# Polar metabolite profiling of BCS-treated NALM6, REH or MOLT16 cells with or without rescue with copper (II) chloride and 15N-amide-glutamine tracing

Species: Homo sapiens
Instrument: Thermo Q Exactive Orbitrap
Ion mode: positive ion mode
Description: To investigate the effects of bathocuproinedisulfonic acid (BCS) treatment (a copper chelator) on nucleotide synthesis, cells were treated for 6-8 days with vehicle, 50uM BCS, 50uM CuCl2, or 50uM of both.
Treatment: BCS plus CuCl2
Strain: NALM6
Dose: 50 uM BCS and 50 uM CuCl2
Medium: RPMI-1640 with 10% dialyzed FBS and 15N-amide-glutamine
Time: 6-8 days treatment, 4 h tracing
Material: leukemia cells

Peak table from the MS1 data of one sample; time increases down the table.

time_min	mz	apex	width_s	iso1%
9.06	110.027	4.0e5	6	-
9.06	332.077	6.6e4	12	-
9.08	317.122	7.5e4	9	-
9.11	73.790	3.6e5	15	-
9.11	542.070	1.0e5	13	-
9.11	85.052	8.0e4	7	-
9.11	582.988	7.2e4	16	-
9.11	74.011	7.1e4	13	-
9.11	73.901	6.8e4	10	-
9.16	236.076	5.1e5	6	-
9.16	136.062	5.0e5	15	-
9.16	146.045	3.4e5	13	-
9.16	789.125	3.2e5	9	-
9.16	192.087	3.0e5	15	-
9.16	398.031	2.9e5	10	-
9.16	132.056	2.7e5	13	-
9.16	183.040	2.6e5	18	-
9.16	295.138	2.5e5	7	-
9.16	332.560	2.2e5	13	49
9.16	108.011	2.2e5	16	-
9.16	169.986	1.7e5	10	-
9.16	152.045	1.6e5	9	-
9.16	298.038	1.5e5	9	-
9.16	130.039	1.5e5	10	-
9.16	304.160	1.5e5	9	-
9.16	133.058	1.1e5	9	-
9.16	137.034	1.1e5	9	-
9.16	221.003	1.0e5	7	-
9.16	73.789	1.0e5	13	-
9.16	127.020	1.0e5	7	-
9.16	914.140	9.2e4	9	-
9.16	181.097	9.0e4	18	-
9.16	308.096	8.8e4	10	-
9.16	420.084	8.7e4	15	-
9.16	362.106	7.7e4	16	-
9.16	237.163	6.7e4	24	-
9.16	228.232	6.7e4	18	-
9.18	437.091	4.5e5	18	-
9.18	130.042	3.8e5	10	-
9.18	85.041	2.4e5	4	-
9.18	117.102	1.7e5	9	-
9.18	178.109	1.7e5	9	-
9.18	130.089	1.6e5	29	-
9.18	130.032	1.2e5	10	-
9.18	235.634	1.2e5	12	-
9.18	273.017	9.4e4	10	-
9.18	243.049	6.6e4	12	-
9.21	81.045	5.1e5	7	-
9.21	100.063	4.1e5	15	-
9.23	103.052	6.5e4	13	-
9.25	219.061	5.6e5	6	-
9.25	201.051	4.9e5	10	-
9.25	119.086	3.8e5	12	-
9.25	85.041	3.5e5	12	-
9.25	135.081	3.5e5	12	-
9.25	167.049	3.4e5	9	-
9.25	103.071	2.6e5	12	-
9.25	250.111	1.3e5	13	-
9.25	403.231	1.1e5	13	-
9.25	438.094	7.9e4	15	-
9.28	125.084	2.7e5	16	-
9.28	75.031	2.6e5	15	-
9.28	74.060	2.6e5	15	-
9.28	132.102	1.1e5	12	-
9.35	268.102	8.0e5	9	-
9.35	74.024	7.3e5	4	-
9.35	247.092	3.8e5	15	-
9.35	222.061	3.8e5	7	-
9.35	486.071	3.7e5	18	-
9.35	567.051	3.1e5	13	-
9.35	301.113	2.9e5	7	-
9.35	272.042	2.2e5	10	-
9.35	133.054	2.2e5	6	-
9.35	244.164	2.2e5	9	-
9.35	430.063	1.9e5	15	-
9.35	292.101	1.7e5	12	-
9.35	115.050	1.2e5	12	-
9.35	136.087	1.2e5	9	-
9.35	393.289	9.1e4	19	-
9.35	421.334	8.4e4	33	-
9.38	255.016	5.3e5	12	-
9.38	360.148	4.9e5	9	-
9.38	100.112	4.9e5	12	-
9.38	153.077	3.5e5	16	-
9.38	113.023	3.0e5	15	-
9.38	99.055	2.5e5	10	-
9.38	111.066	2.3e5	13	-
9.38	85.040	2.1e5	24	-
9.38	163.133	1.7e5	21	-
9.38	167.093	1.3e5	13	-
9.38	100.039	1.0e5	13	-
9.38	197.103	6.9e4	15	-
9.40	215.066	7.7e5	15	-
9.40	375.039	7.6e5	16	21
9.40	492.114	6.1e5	7	-
9.40	157.061	6.1e5	7	-
9.40	227.066	5.9e5	12	-
9.40	368.080	5.6e5	13	14
9.40	379.085	5.5e5	13	-
9.40	197.056	5.3e5	12	-
9.40	156.029	4.5e5	10	-
9.40	193.054	4.1e5	9	-
9.40	218.066	3.5e5	9	-
9.40	337.093	3.3e5	9	-
9.40	318.080	3.3e5	13	-
9.40	363.061	2.7e5	10	-
9.40	377.027	2.4e5	12	-
9.40	365.081	2.4e5	10	-
9.40	111.008	1.9e5	18	-
9.40	259.091	1.8e5	15	-
9.40	144.029	1.8e5	10	-
9.40	317.077	1.7e5	7	-
9.40	234.060	1.7e5	10	-
9.40	284.028	1.7e5	16	-
9.40	274.091	1.6e5	12	-
9.40	287.086	1.6e5	12	-
9.40	209.056	1.6e5	7	-
9.40	264.083	1.5e5	10	-
9.40	97.076	8.9e4	7	-
9.43	137.082	1.9e5	19	-
9.43	373.036	1.2e5	13	-
9.48	276.997	8.0e5	12	-
9.48	743.087	7.2e5	12	-
9.48	136.061	6.0e5	6	-
9.48	340.086	5.0e5	9	-
9.48	447.104	4.9e5	10	-
9.48	264.070	4.6e5	13	-
9.48	329.047	4.4e5	6	-
9.48	230.027	4.4e5	10	-
9.48	666.132	4.3e5	12	-
9.48	416.059	4.1e5	7	-
9.48	291.081	4.0e5	13	-
9.48	179.045	3.8e5	10	-
9.48	266.086	3.8e5	16	-
9.48	433.107	3.8e5	9	-
9.48	213.048	3.7e5	6	-
9.48	188.055	3.5e5	9	-
9.48	306.080	3.5e5	15	-
9.48	742.090	3.4e5	9	-
9.48	255.058	3.4e5	9	-
9.48	398.015	3.2e5	4	-
9.48	345.041	3.0e5	6	-
9.48	164.055	2.9e5	15	-
9.48	303.081	2.8e5	10	-
9.48	159.029	2.7e5	15	-
9.48	175.043	2.5e5	21	-
9.48	246.079	2.5e5	10	-
9.48	352.086	2.5e5	6	-
9.48	158.045	2.3e5	9	-
9.48	134.045	2.3e5	12	-
9.48	213.087	2.0e5	10	-
9.48	136.112	1.9e5	16	-
9.48	478.083	1.9e5	9	-
9.48	261.059	1.9e5	10	-
9.48	150.027	1.8e5	15	-
9.48	376.086	1.8e5	10	-
9.48	415.082	1.8e5	10	-
9.48	313.010	1.7e5	10	-
9.48	376.066	1.6e5	13	-
9.48	298.052	1.5e5	9	-
9.48	187.024	1.5e5	9	-
9.48	172.133	1.5e5	18	-
9.48	285.093	1.4e5	13	-
9.48	307.064	1.4e5	10	-
9.48	129.102	1.4e5	12	-
9.48	552.101	1.3e5	7	-
9.48	145.050	1.3e5	12	-
9.48	212.165	1.3e5	16	-
9.48	384.089	1.2e5	10	-
9.48	289.053	1.2e5	18	-
9.48	121.069	1.1e5	16	-
9.48	190.108	1.0e5	12	-
9.50	278.086	7.0e5	15	-
9.50	86.060	7.0e5	10	-
9.50	100.112	6.8e5	6	-
9.50	322.075	6.7e5	15	-
9.50	321.091	6.4e5	12	-
9.50	231.060	6.1e5	7	-
9.50	355.067	6.0e5	9	-
9.50	393.101	5.9e5	13	-
9.50	206.066	5.8e5	6	-
9.50	178.071	5.5e5	6	-
9.50	185.056	5.5e5	7	-
9.50	275.086	5.4e5	13	-
9.50	87.044	5.3e5	12	-
9.50	190.071	5.1e5	7	-
9.50	155.043	5.0e5	7	-
9.50	537.042	5.0e5	6	-
9.50	85.028	5.0e5	34	-
9.50	316.063	4.9e5	7	-
9.50	232.081	4.9e5	7	-
9.50	173.056	4.7e5	15	-
9.50	221.077	4.7e5	7	-
9.50	551.074	4.4e5	13	-
9.50	244.190	4.4e5	12	-
9.50	172.061	4.4e5	6	-
9.50	144.982	4.3e5	18	-
9.50	301.051	4.2e5	7	-
9.50	116.071	4.2e5	18	-
9.50	204.044	4.1e5	13	-
